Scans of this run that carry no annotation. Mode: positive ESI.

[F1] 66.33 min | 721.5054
397.3444: 10000, 703.8057: 2851, 702.8640: 2387, 184.0807: 1494, 594.5170: 1374, 704.7798: 900, 580.5905: 897, 595.5829: 660, 661.7328: 481, 662.8167: 446, 686.7601: 409, 663.7584: 390, 579.5985: 375, 685.7948: 363

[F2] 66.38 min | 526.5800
507.8459: 10000, 508.9233: 395

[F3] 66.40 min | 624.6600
606.8154: 10000, 588.7731: 4817, 605.8674: 3334, 268.3285: 1981, 267.3307: 1769, 590.7765: 716

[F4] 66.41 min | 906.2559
359.0274: 10000, 149.0444: 7642, 299.0609: 6562, 221.0835: 6543, 285.0088: 6372, 225.0421: 6318, 355.0687: 5396, 341.0168: 4670, 239.0940: 4045, 281.0503: 3904, 167.0549: 2375, 400.9835: 1953, 344.9751: 1929, 184.0727: 1539

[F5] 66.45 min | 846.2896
221.0834: 10000, 184.0727: 8877, 225.0420: 7925, 239.0939: 6602, 149.0443: 5684, 299.0607: 4783, 295.1021: 3228, 281.0502: 3030, 167.0550: 1617, 355.0683: 1462, 369.1210: 1039, 185.0768: 832, 207.0311: 556, 313.1135: 455

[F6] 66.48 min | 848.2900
221.0833: 10000, 225.0419: 8784, 149.0443: 6982, 239.0938: 6230, 184.0725: 5571, 299.0607: 3953, 281.0497: 2859, 295.1018: 2825, 167.0548: 2262, 223.0797: 2085, 227.0379: 2034, 222.0833: 2028, 226.0418: 2009, 300.0609: 1616

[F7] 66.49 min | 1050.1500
525.5781: 10000, 526.5817: 5215, 524.5748: 4973, 296.3304: 1019, 268.2992: 1015, 297.3339: 798, 269.3024: 768, 507.5673: 532

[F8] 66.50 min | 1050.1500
525.6776: 10000, 524.7872: 4924, 526.5802: 4456

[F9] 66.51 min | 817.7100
184.0498: 10000, 799.8693: 4287, 185.0011: 1812, 676.7516: 554, 186.0047: 530, 800.8796: 416, 799.1774: 390, 757.8535: 360

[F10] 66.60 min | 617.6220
599.7062: 10000, 309.3181: 1305, 351.3760: 1282, 365.3738: 1181, 337.3488: 1161, 407.4630: 1119, 393.4473: 1099, 281.2286: 1087, 379.3666: 1087, 267.2892: 978, 435.5201: 934, 449.4899: 886, 295.3622: 884, 491.5695: 865

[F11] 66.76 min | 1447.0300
1429.4271: 10000, 871.6945: 7770, 873.6627: 7581, 854.5945: 5438, 849.4871: 4613, 853.7894: 4132, 872.5466: 3848, 1259.7004: 2960, 898.6576: 2940, 1430.4021: 2922, 576.9450: 2843, 1387.5251: 2749, 1386.4915: 2674, 874.6176: 2616

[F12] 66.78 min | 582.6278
564.6706: 10000, 565.5934: 6403, 563.7801: 3816, 526.6334: 1869, 547.6319: 1858, 522.6702: 1392, 300.3734: 1383, 476.5830: 1245, 523.6035: 991, 527.6468: 987, 524.5528: 957, 537.7712: 889, 536.5794: 851, 283.3051: 836

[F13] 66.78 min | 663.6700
495.2639: 10000, 439.2016: 3645, 551.3267: 2401, 383.1393: 609, 607.3890: 311

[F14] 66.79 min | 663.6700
607.4960: 10000, 551.4711: 1309, 645.8120: 688, 608.2085: 395

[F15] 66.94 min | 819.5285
463.5116: 10000, 802.0143: 2598, 802.6434: 1747, 322.0152: 1594, 183.9993: 1453, 800.9757: 956, 759.7216: 567, 634.7688: 412, 185.0484: 373, 462.3559: 335

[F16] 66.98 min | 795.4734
421.4562: 10000, 777.8799: 7464, 403.4510: 4985, 778.5969: 3986, 739.8312: 3248, 654.7610: 2618, 615.8301: 1888, 776.9851: 1758, 340.0795: 1710, 264.2419: 1046, 184.0464: 914, 614.7290: 889, 736.7117: 792, 671.7435: 632

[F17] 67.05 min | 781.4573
407.4191: 10000, 389.4083: 4385, 763.9503: 3108, 764.5798: 2776, 339.9673: 1583, 762.9059: 1204, 656.7220: 624, 721.6399: 594, 725.7493: 576, 393.3936: 459, 746.7267: 436, 722.6251: 397, 392.3378: 394, 724.7664: 354

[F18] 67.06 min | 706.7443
184.0727: 10000, 706.7533: 1021, 580.3614: 712, 454.2206: 374

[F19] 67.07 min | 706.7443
688.7781: 10000, 689.7571: 6347, 580.4435: 3358, 184.0238: 3251, 648.7709: 3212, 646.6538: 990, 671.7358: 969, 579.4089: 838, 581.4362: 833, 674.8612: 810, 687.9532: 785, 660.4846: 660, 670.9099: 655, 672.9327: 554

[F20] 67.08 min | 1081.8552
473.3481: 10000, 445.3170: 2426, 184.0724: 2085, 1021.9673: 958, 1064.0088: 828, 471.3370: 703, 474.3482: 625, 95.0303: 610, 501.3767: 582, 945.4603: 574, 303.7873: 561, 734.5082: 551, 754.1329: 551, 256.7165: 542

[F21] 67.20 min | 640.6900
240.1123: 10000, 241.1201: 5293, 201.1265: 4676, 246.1844: 3066, 399.2785: 2374, 202.1303: 2226, 204.1372: 1624, 242.1281: 1482, 231.0904: 1469, 622.6428: 790, 212.1163: 676, 283.2632: 662, 173.0952: 637, 352.3933: 582

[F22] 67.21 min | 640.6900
640.6865: 10000, 622.7177: 7378, 605.7213: 1567, 399.2999: 1290, 604.8735: 917, 623.6464: 739, 242.1139: 288, 400.2682: 273, 231.0864: 257, 201.1395: 237

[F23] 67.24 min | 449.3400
431.4915: 10000, 365.4476: 5072, 291.1751: 3716, 290.2282: 3344, 141.1145: 2108, 432.5110: 1551, 309.3683: 1470, 142.1753: 1360, 393.4459: 1115, 289.2425: 983, 85.1216: 923, 389.3577: 743, 433.2868: 550, 323.1776: 459

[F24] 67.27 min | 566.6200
549.6898: 10000, 548.7331: 2688, 281.3490: 1655, 267.3248: 1555, 547.8000: 715, 298.3695: 668, 327.4046: 586, 299.3550: 512, 550.4446: 382

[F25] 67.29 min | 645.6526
627.7346: 10000, 477.4698: 1235, 519.5812: 1228, 435.4486: 1124, 505.5203: 1109, 587.5543: 1072, 421.4299: 1049, 609.7061: 970, 561.7356: 963, 393.4137: 841, 407.4990: 822, 449.5484: 800, 547.6191: 760, 575.6396: 734

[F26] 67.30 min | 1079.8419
473.3493: 10000, 184.0728: 5272, 445.3187: 4060, 474.3526: 3840, 525.5787: 3461, 1061.9973: 3216, 554.6161: 3159, 526.5763: 3057, 487.3668: 2571, 121.0275: 2299, 223.0227: 2242, 527.5809: 2213, 295.0040: 2009, 1061.0146: 1943

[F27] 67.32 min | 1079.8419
1062.1055: 10000, 779.6207: 5185, 554.7023: 5003, 1048.1311: 4638, 526.8073: 4462, 473.4545: 3136, 1020.0249: 3111, 553.7404: 3108, 525.7751: 2493, 1022.1344: 2286, 695.4701: 2266, 1061.1274: 2239, 527.8157: 2165, 667.4225: 1895

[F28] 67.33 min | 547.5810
529.6199: 10000, 530.5785: 4229, 435.5346: 1332, 393.4736: 1279, 379.3614: 1238, 463.5365: 1063, 151.0728: 1054, 337.3321: 936, 309.3401: 892, 365.3538: 889, 193.1362: 887, 295.2495: 869, 407.4398: 807, 351.3666: 772

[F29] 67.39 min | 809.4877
435.4962: 10000, 417.5063: 4456, 792.5690: 2054, 340.0552: 1499, 791.9031: 888

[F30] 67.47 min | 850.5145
832.8927: 10000, 184.0596: 4345, 791.7913: 4161, 790.6941: 3265, 831.9225: 3234, 833.8536: 2366, 794.5721: 2322, 792.8265: 1937, 819.0201: 1672, 709.8209: 1128, 815.8368: 1092, 526.4226: 792, 805.1635: 788, 763.6522: 786

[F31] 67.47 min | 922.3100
184.0726: 10000, 221.0835: 8198, 225.0420: 7188, 149.0443: 5356, 239.0938: 4775, 299.0608: 3560, 295.1021: 2360, 281.0502: 2100, 226.0421: 1833, 222.0839: 1766, 167.0549: 1737, 223.0801: 1504, 227.0381: 1350, 240.0950: 1201

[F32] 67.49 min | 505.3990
487.5497: 10000, 227.1698: 4052, 209.1341: 2068, 255.2104: 2022, 263.2101: 1824, 486.5923: 1349, 281.2524: 1180, 237.2076: 895, 191.2234: 880, 469.5379: 735, 283.2613: 623, 207.2040: 495, 235.2159: 494, 253.1533: 486

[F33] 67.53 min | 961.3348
943.9521: 10000, 944.9205: 5405, 925.9255: 3281, 926.9520: 2195, 942.9390: 1973, 901.9564: 788, 925.1127: 556, 901.2401: 447, 811.6455: 303

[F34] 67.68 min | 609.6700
355.0872: 10000, 591.7241: 2128, 590.7575: 1695, 592.8510: 941, 371.1515: 626, 281.0973: 578, 577.3261: 451, 563.7285: 404, 221.0694: 369

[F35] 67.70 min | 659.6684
641.7462: 10000, 642.6174: 1033, 623.7363: 1016, 449.4521: 1002, 393.4193: 967, 365.3940: 917, 477.4267: 873, 407.4435: 861, 351.3842: 857, 601.7640: 823, 533.6254: 814, 491.5837: 790, 435.4693: 776, 309.3401: 759

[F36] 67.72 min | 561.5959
543.6677: 10000, 421.5086: 1727, 379.4181: 1518, 463.5688: 1450, 449.5107: 1396, 165.1793: 1352, 407.5016: 1339, 351.4121: 1266, 542.9582: 1249, 365.4171: 1236, 544.6948: 1119, 337.3906: 1118, 151.1410: 1035, 295.3149: 972

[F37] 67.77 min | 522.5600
504.6843: 10000

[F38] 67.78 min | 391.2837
279.1226: 10000, 148.9964: 8110, 113.0645: 2542, 261.0012: 2054, 166.9778: 1676, 71.0587: 719, 373.4012: 611

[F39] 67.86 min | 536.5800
519.2034: 10000, 503.2293: 2928, 281.0940: 1674, 519.8666: 552, 517.9954: 502

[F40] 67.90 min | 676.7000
658.7946: 10000, 659.7818: 6789, 644.7707: 5457, 604.7388: 4791, 603.7461: 3174, 643.7889: 2947, 641.8122: 1552, 393.4100: 1328, 394.4203: 1224, 421.4515: 1060, 422.4697: 862, 366.4467: 819, 321.3126: 770, 657.9216: 762

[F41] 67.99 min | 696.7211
678.8010: 10000, 440.4922: 4545, 679.7389: 3154, 565.7712: 2984, 677.8206: 2181, 564.7263: 1854, 638.7567: 1711, 639.7448: 1047, 311.2909: 1008, 454.4843: 962, 551.7308: 954, 352.3838: 925, 661.8163: 899, 631.8398: 728

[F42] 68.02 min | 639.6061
201.1043: 10000, 399.3164: 7877, 621.7193: 7335, 622.7901: 3094, 620.8185: 2979, 173.0726: 2898, 242.1824: 2338, 231.1422: 1417, 240.1094: 1176, 219.0861: 1003, 519.4413: 855, 351.2946: 834, 243.2656: 758, 535.4150: 747

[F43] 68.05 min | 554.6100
535.9293: 10000, 536.9578: 334

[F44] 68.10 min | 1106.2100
553.6093: 10000, 552.6061: 5059, 554.6125: 4932, 296.3298: 424

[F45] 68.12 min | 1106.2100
553.7233: 10000, 552.7949: 5239, 554.6454: 5005

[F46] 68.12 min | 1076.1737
552.6059: 10000, 524.5743: 9814, 553.6094: 1144, 525.5781: 1021, 296.3303: 541

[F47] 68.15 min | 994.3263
225.0422: 10000, 221.0836: 8589, 149.0444: 6782, 299.0608: 5967, 239.0942: 5610, 281.0504: 2676, 167.0552: 1793, 285.0077: 1113, 207.0294: 1038, 355.0659: 910, 975.8950: 823, 106.8941: 721, 963.9606: 718, 552.5947: 671

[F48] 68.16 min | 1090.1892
552.6057: 10000, 538.5901: 9897, 553.6091: 2162, 539.5936: 1996, 296.3303: 583

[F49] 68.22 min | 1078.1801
553.6091: 10000, 525.5780: 9800, 554.6124: 5371, 524.5744: 5166, 552.6059: 4736, 526.5814: 4592, 296.3303: 539, 297.3334: 431

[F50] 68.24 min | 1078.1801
553.7057: 10000, 525.6764: 9189, 524.6943: 5366, 552.7313: 5361, 554.6685: 5063, 526.6669: 4021

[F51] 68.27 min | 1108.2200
554.6130: 10000, 553.6095: 6963, 555.6162: 6836, 556.6186: 1686, 552.6065: 1523, 297.3347: 482

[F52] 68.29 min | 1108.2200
554.7377: 10000, 555.7061: 6753, 553.7991: 6714, 556.7048: 1832, 552.8112: 1614

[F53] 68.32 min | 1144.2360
592.7384: 10000, 552.7358: 5589, 1126.2780: 1866, 591.8829: 1261, 1084.4106: 1191, 539.3736: 1122, 555.5659: 855, 541.5280: 854, 970.0752: 817, 593.4182: 775, 891.8259: 775, 759.6320: 756, 554.5021: 745, 558.6024: 701

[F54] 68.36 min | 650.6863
592.7261: 10000, 632.7705: 9485, 295.2922: 3141, 633.7332: 2913, 323.3412: 2712, 615.8735: 982, 591.8089: 784, 356.3896: 747, 631.9095: 718, 590.6226: 690, 614.9531: 630, 310.3687: 557, 351.4323: 520, 604.6943: 460

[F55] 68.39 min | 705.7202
687.8536: 10000, 574.6816: 2953, 579.3729: 2339, 688.8354: 2114, 686.9628: 1577, 645.7479: 1122, 184.0458: 1051, 669.9257: 970, 673.6992: 948, 580.3886: 821, 670.9575: 533, 677.8210: 419, 647.6990: 384, 438.4988: 372

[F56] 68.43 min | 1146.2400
594.7576: 10000, 552.6819: 4597, 1128.2391: 1010, 593.7301: 564, 622.7285: 483, 592.8359: 470, 608.7900: 423, 553.6776: 391, 595.7351: 320

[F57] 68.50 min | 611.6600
356.0691: 10000, 355.0685: 6669, 221.0833: 1907, 299.0609: 1380, 239.0939: 1306, 149.0442: 1260, 285.0087: 1175, 416.0348: 1026, 300.0615: 991, 222.0845: 947, 286.0090: 928, 281.0507: 826, 240.0955: 805, 282.0505: 741

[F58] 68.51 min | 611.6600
356.1053: 10000, 355.0915: 8961, 357.0957: 5301, 593.8599: 1985, 372.2324: 1224, 592.9405: 894, 578.1199: 826, 373.3523: 824, 371.1602: 697, 281.0502: 584, 221.0838: 544, 594.6786: 533, 282.1113: 462, 579.2215: 369

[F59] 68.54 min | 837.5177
463.5267: 10000, 445.5066: 5264, 778.7521: 4661, 820.0159: 1395, 820.6713: 1293, 340.0125: 1230, 777.6964: 437, 781.8226: 372, 780.8822: 359

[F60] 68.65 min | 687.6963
669.8186: 10000, 555.7282: 3030, 554.7429: 1610, 556.7266: 1396, 477.5501: 1096, 491.6523: 1030, 561.6611: 1020, 603.7128: 928, 463.5485: 922, 505.5959: 920, 651.7642: 917, 533.5874: 915, 547.6483: 902, 629.6437: 878

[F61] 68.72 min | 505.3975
487.5605: 10000, 488.4901: 619, 447.5347: 541, 417.3203: 520, 431.4208: 463, 283.0942: 421, 445.4042: 418, 361.4202: 400, 469.5449: 384, 165.1396: 364, 403.4260: 357, 282.1668: 349, 476.7969: 315, 235.1930: 310

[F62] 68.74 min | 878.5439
597.5991: 10000, 860.8861: 8582, 598.5995: 6922, 595.5836: 5578, 859.9182: 4975, 599.6151: 3375, 596.5635: 2461, 600.6962: 1793, 183.9928: 1570, 521.5954: 1291, 579.6879: 1138, 766.9083: 986, 539.6522: 944, 613.6758: 927

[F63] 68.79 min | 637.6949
620.7168: 10000, 591.7404: 9994, 619.7141: 8344, 259.1561: 2829, 581.3530: 1903, 602.7076: 1424, 618.7833: 1362, 544.7464: 1098, 577.3940: 1081, 579.5622: 811, 629.0404: 788, 367.3029: 782, 562.7258: 763, 366.4117: 702

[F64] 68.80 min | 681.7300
664.7796: 10000, 645.8122: 8487, 663.8132: 8043, 550.7260: 7629, 201.0889: 4123, 646.8179: 3079, 662.8681: 2462, 537.5163: 1274, 173.0738: 1109, 628.8342: 1053, 647.8998: 975, 625.6668: 883, 606.7595: 852, 357.4233: 746

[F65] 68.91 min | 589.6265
571.6846: 10000, 435.5263: 1452, 505.7033: 1338, 407.4665: 1317, 421.4738: 1185, 151.1019: 1126, 519.7010: 1067, 337.3691: 1025, 379.4371: 1005, 365.4433: 996, 351.3992: 979, 449.6531: 953, 491.5968: 868, 193.2096: 857

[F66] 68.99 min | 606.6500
340.4200: 10000, 284.3478: 7719, 588.7677: 3873, 589.7632: 1652, 587.7427: 537, 294.3586: 521, 570.7249: 350

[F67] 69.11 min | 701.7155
683.8521: 10000, 682.9440: 1013, 643.8372: 886, 665.8248: 865, 449.5215: 773, 379.4418: 767, 435.5132: 765, 407.4746: 765, 351.4299: 757, 323.3679: 743, 463.5684: 710, 575.6595: 701, 533.6774: 693, 393.4589: 690

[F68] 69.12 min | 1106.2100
553.6090: 10000, 552.6057: 5093, 554.6122: 5015, 296.3304: 301

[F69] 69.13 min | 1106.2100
553.7301: 10000, 552.7679: 5327, 554.6767: 5029

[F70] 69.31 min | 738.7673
720.8098: 10000, 721.8777: 3276, 607.8450: 2917, 680.8192: 2777, 682.8960: 1478, 703.8345: 1340, 681.8884: 1088, 678.6516: 1087, 723.9071: 1039, 673.8512: 1030, 685.9414: 841, 378.3503: 766, 439.5274: 726, 706.8516: 699

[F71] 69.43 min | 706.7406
671.8103: 10000, 706.7378: 7588, 689.8041: 3135, 688.8340: 1549, 653.7596: 1241, 632.8779: 412, 670.9637: 358

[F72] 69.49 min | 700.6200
683.7321: 10000, 682.8926: 7953, 681.8094: 2119, 568.7087: 1995, 554.7012: 1431, 569.7108: 1343, 642.7061: 1041, 643.6825: 775, 640.6799: 637, 555.7497: 622, 572.7424: 593, 567.7117: 582, 537.5182: 575, 668.8522: 547

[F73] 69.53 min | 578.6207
560.7651: 10000, 561.7448: 6856

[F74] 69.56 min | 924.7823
577.6174: 10000, 907.9333: 8804, 737.7479: 6113, 467.4416: 5396, 493.4614: 3613, 907.1241: 3538, 509.4630: 3340, 765.6991: 2474, 653.6466: 2341, 483.5002: 2201, 439.4187: 2081, 605.6027: 2067, 766.7747: 1711, 576.5941: 1592

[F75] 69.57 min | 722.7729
705.7922: 10000, 687.7731: 5107, 704.9846: 4534, 669.8856: 1377, 647.8342: 1055, 704.0151: 794, 662.8690: 465, 664.7583: 368, 665.7588: 333, 666.8000: 303, 645.9684: 302

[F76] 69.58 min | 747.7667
184.0727: 10000, 185.0760: 1359, 729.7710: 457, 95.0853: 439, 123.1166: 395, 109.1008: 387, 97.1010: 364

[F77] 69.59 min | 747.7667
729.8839: 10000, 606.7463: 3616, 730.9324: 1808, 184.0787: 1154, 687.7229: 845, 715.8777: 768, 712.0039: 721, 605.8569: 699, 689.8333: 461, 701.8195: 377, 649.7203: 352, 479.7384: 316

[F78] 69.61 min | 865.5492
491.5579: 10000, 473.5396: 5884, 848.6138: 1302, 340.0042: 1150, 847.9803: 881, 806.8042: 614, 847.2463: 497

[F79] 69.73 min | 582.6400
563.9304: 10000, 564.9502: 401

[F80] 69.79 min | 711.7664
580.6376: 10000, 132.1380: 2106, 581.6414: 1549, 562.6275: 522, 296.3306: 502, 324.3618: 493

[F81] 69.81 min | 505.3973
487.4856: 10000, 488.4335: 1590, 447.4104: 1196, 283.1019: 1190, 253.1283: 1004, 417.2195: 1001, 469.4660: 955, 165.1879: 828, 151.1367: 608, 281.1823: 582, 476.8136: 579, 445.3397: 544, 496.5319: 488, 221.2828: 487

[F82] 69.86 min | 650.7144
633.7803: 10000, 323.3364: 3765, 632.9150: 3491, 295.3260: 3349, 356.4324: 895, 300.3388: 474, 631.8568: 410

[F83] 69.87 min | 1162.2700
581.6396: 10000, 582.6427: 5156, 580.6367: 5039

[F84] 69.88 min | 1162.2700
581.8038: 10000, 580.9703: 6187, 582.6718: 5127

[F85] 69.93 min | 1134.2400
581.6400: 10000, 553.6091: 9805, 582.6430: 5391, 552.6057: 5132, 554.6125: 4895, 580.6371: 4753, 296.3300: 610, 297.3326: 450

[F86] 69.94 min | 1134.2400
581.7466: 10000, 553.7258: 8921, 582.7242: 5342, 580.7645: 4832, 552.7504: 4775, 554.6936: 4548

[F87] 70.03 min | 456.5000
301.3282: 10000, 302.3316: 8770, 300.3250: 2607, 246.1014: 1677, 330.3625: 1564, 329.3593: 1167, 247.1100: 443

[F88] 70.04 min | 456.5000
301.3640: 10000, 302.3506: 9580, 329.3890: 391

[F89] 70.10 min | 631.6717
613.7642: 10000, 614.7286: 1698, 519.5890: 1457, 547.6236: 1341, 505.6798: 1235, 421.4850: 1048, 561.7321: 1017, 435.5325: 1010, 477.5834: 928, 449.5352: 906, 491.7065: 897, 575.7330: 883, 533.6813: 821, 463.5569: 752

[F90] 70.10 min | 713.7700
582.6432: 10000, 581.6398: 3806, 132.1378: 1721, 133.1411: 598, 580.6366: 524, 695.7269: 415

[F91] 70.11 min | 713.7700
582.7523: 10000, 581.8257: 7539, 580.8718: 1376, 583.5240: 463, 695.8546: 420

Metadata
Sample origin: Homo sapiens
Mass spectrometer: LTQ Orbitrap Velos
Preparation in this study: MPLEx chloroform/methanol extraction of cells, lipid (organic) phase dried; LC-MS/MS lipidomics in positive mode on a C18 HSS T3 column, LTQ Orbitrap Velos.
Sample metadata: material: primary lung fibroblasts; method: lipidomics LC-MS/MS, HSST3 column, positive mode; time: 0 h; treatment: icMERS-CoV infection
Data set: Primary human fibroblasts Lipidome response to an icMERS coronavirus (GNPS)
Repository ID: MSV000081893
